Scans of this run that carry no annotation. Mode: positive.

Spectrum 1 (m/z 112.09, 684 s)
# mass|Relative intensity
100.5103|13
100.5205|13
100.9569|17
112.0872|1000

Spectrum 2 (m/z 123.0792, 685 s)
# mass|Relative intensity
104.1065|41
123.0797|1000

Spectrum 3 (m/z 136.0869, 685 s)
# mass|Relative intensity
107.0608|9
109.0111|12
109.0763|309
117.9597|13
119.0607|95
136.0868|1000

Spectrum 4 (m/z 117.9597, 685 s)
# mass|Relative intensity
100.1124|1000
115.9642|154
117.9598|153

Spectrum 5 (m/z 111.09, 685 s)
# mass|Relative intensity
102.9566|11
106.0150|11
111.0919|1000

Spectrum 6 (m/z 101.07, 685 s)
# mass|Relative intensity
101.0349|724
101.0713|1000
101.1078|252

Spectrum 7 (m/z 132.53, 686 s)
# mass|Relative intensity
100.0143|72
100.9566|28
101.0113|51
112.0360|48
113.9639|84
115.9644|93
116.9724|84
117.9597|1000
118.9599|35
118.9677|227

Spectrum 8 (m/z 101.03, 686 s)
# mass|Relative intensity
100.9570|21
101.0349|949
101.0713|1000
101.0792|145
101.1077|214

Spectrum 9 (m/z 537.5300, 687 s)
# mass|Relative intensity
281.2944|210
282.2786|1000
299.3047|129
300.0613|21

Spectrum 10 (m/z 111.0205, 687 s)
# mass|Relative intensity
102.9561|556
106.0153|1000

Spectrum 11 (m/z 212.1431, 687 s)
# mass|Relative intensity
112.0669|24
120.0810|319
170.1902|30
181.1009|218
197.1304|22
212.1431|1000

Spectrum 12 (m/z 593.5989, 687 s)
# mass|Relative intensity
309.3258|217
310.3098|1000
327.3374|124

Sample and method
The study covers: Homo sapiens, Felis catus
Mass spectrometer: qExactive
Study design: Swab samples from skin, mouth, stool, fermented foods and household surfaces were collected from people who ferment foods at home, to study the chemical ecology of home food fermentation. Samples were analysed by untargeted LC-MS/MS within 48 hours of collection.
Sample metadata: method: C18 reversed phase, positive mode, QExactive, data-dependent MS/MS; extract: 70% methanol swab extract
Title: Fermentation Festival Samples GNPS
